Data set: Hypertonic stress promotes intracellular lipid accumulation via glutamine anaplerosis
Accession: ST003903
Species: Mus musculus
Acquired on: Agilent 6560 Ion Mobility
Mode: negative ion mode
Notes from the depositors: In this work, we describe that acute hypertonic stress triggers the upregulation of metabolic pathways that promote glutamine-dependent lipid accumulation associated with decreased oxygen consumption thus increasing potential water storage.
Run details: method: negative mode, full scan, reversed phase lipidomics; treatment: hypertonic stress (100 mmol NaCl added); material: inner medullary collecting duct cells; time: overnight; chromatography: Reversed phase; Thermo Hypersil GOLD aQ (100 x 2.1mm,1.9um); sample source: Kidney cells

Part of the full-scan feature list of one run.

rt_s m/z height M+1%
884 1011.064 7.8e3 -
884 921.811 7.8e3 -
884 933.058 7.8e3 -
885 673.650 1.9e4 -
885 990.708 1.5e4 -
885 327.002 9.5e3 -
885 703.660 9.4e3 -
886 789.733 1.5e4 -
886 1135.718 1.3e4 65
886 1488.164 1.2e4 76
886 811.531 8.3e3 -
886 977.062 7.5e3 -
887 597.029 1.5e4 -
887 817.050 1.0e4 -
887 1161.734 9.5e3 -
887 1514.180 8.4e3 -
888 919.627 1.8e4 52
888 875.683 1.2e4 -
888 242.988 1.2e4 -
888 693.669 1.1e4 -
888 893.056 9.5e3 -
888 311.005 9.2e3 -
888 829.051 9.1e3 -
888 945.643 8.8e3 -
889 695.035 1.1e4 -
889 245.001 1.1e4 -
889 850.604 1.1e4 -
889 941.061 8.8e3 -
889 155.071 8.6e3 -
890 665.036 1.2e4 -
890 441.009 1.2e4 -
891 911.650 2.0e4 -
891 587.030 1.1e4 -
891 297.002 1.1e4 -
892 337.008 1.0e4 -
892 303.002 9.4e3 -
892 979.062 8.2e3 -
893 910.644 2.0e4 -
893 593.031 1.3e4 -
893 283.003 1.2e4 -
893 808.618 1.1e4 -
893 264.991 1.1e4 -
893 176.998 9.2e3 -
893 895.056 8.7e3 -
893 180.991 8.6e3 -
893 943.061 7.7e3 -
894 1207.803 1.1e4 -
894 377.009 1.1e4 -
894 795.047 9.9e3 -
894 912.653 9.2e3 -
894 507.478 8.0e3 -
895 866.593 1.8e4 57
895 274.998 1.2e4 -
895 863.774 1.2e4 -
895 325.002 1.1e4 -
895 817.766 1.1e4 -
895 539.025 1.0e4 -
895 859.054 1.0e4 -
895 899.056 9.2e3 -
895 957.062 8.7e3 -
895 961.062 8.3e3 -
896 808.661 1.9e4 55
896 819.743 1.6e4 -
896 922.659 1.6e4 63
896 807.742 1.6e4 -
896 280.997 1.4e4 -
896 419.014 1.2e4 -
896 493.021 1.1e4 -
896 783.047 1.1e4 -
896 905.813 1.1e4 -
896 757.046 1.1e4 -
896 257.003 1.0e4 -
896 881.056 9.9e3 -
896 793.048 9.8e3 -
896 692.662 9.8e3 -
896 693.660 9.7e3 -
896 903.812 9.6e3 -
896 894.944 9.2e3 -
896 224.998 9.2e3 -
896 923.058 9.1e3 -
896 963.061 8.1e3 -
896 1007.066 8.1e3 -
897 896.648 2.2e4 64
897 369.004 1.3e4 -
897 447.017 1.2e4 -
897 579.535 1.1e4 -
897 599.028 1.1e4 -
897 441.014 1.0e4 -
897 267.006 9.9e3 -
897 649.613 9.6e3 -
897 907.058 9.4e3 -
897 759.722 9.4e3 -
897 889.805 9.2e3 -
897 229.144 9.2e3 -
897 915.058 9.2e3 -
897 831.770 8.9e3 -
897 969.062 8.6e3 -
897 259.118 8.6e3 -
898 407.010 1.2e4 -
898 844.947 1.1e4 -
898 303.007 1.1e4 -
898 759.044 1.0e4 -
898 845.051 1.0e4 -
898 801.049 1.0e4 -
898 263.004 1.0e4 -
898 833.763 1.0e4 -
898 841.051 1.0e4 -
898 931.058 9.2e3 -
898 917.820 8.9e3 -
898 790.736 8.9e3 -
898 959.061 8.6e3 -
898 965.061 8.2e3 -
898 1025.067 7.9e3 -
898 981.064 7.7e3 -
899 693.039 1.2e4 -
899 559.027 1.2e4 -
899 627.032 1.2e4 -
899 905.057 9.8e3 -
899 819.051 9.7e3 -
899 887.055 9.6e3 -
899 1144.927 9.5e3 -
899 327.007 9.3e3 -
899 877.056 9.3e3 -
899 315.006 9.3e3 -
899 939.061 9.0e3 -
899 951.061 8.8e3 -
899 925.059 8.7e3 -
899 935.059 8.1e3 -
900 383.011 1.4e4 -
900 385.011 1.2e4 -
900 475.018 1.1e4 -
900 343.005 1.1e4 -
900 292.998 1.0e4 -
900 667.037 9.8e3 -
900 897.057 9.3e3 -
900 947.062 9.2e3 -
900 945.061 8.6e3 -
900 270.998 8.5e3 -
900 967.062 8.4e3 -
900 971.062 8.4e3 -
900 776.552 8.3e3 -
900 993.064 7.7e3 -
901 936.668 1.9e4 57
901 286.998 1.5e4 -
901 467.016 1.2e4 -
901 231.003 1.1e4 -
901 273.009 1.1e4 -
901 239.059 1.1e4 -
901 347.008 1.1e4 -
901 216.992 9.6e3 -
901 879.055 9.4e3 -
901 909.058 9.0e3 -
901 1013.066 8.0e3 -
902 437.017 1.4e4 -
902 477.020 1.2e4 -
902 367.008 1.2e4 -
902 244.985 1.2e4 -
902 1194.923 1.1e4 -
902 285.000 1.1e4 -
902 861.054 9.9e3 -
902 279.002 9.0e3 -
902 949.062 8.7e3 -
902 953.061 8.2e3 -
903 805.587 2.0e4 -
903 323.009 1.6e4 -
903 276.997 1.3e4 -
903 305.007 1.2e4 -
903 266.998 9.9e3 -
903 209.003 9.4e3 -
904 280.995 1.4e4 -
904 483.018 1.2e4 -
904 481.013 1.2e4 -
904 821.050 1.2e4 -
904 535.023 1.1e4 -
904 264.995 1.1e4 -
904 329.005 1.0e4 -
904 337.027 1.0e4 -
904 911.057 9.6e3 -
905 770.607 2.2e4 45
905 230.988 1.4e4 -
905 303.002 1.1e4 -
905 929.059 9.0e3 -
906 808.606 1.4e4 78
906 254.994 9.7e3 -
906 180.990 9.5e3 -
906 327.003 9.0e3 -
907 1566.237 1.5e4 87
908 676.625 2.0e4 58
908 889.829 1.3e4 -
908 624.593 1.1e4 -
908 285.206 7.9e3 -
908 259.118 7.8e3 -
909 1618.271 1.9e4 92
909 836.622 1.1e4 -
910 691.682 1.5e4 -
910 1660.293 1.1e4 99
910 155.071 9.2e3 -
910 215.092 8.2e3 -
911 1657.317 2.2e4 111
911 874.668 2.0e4 -
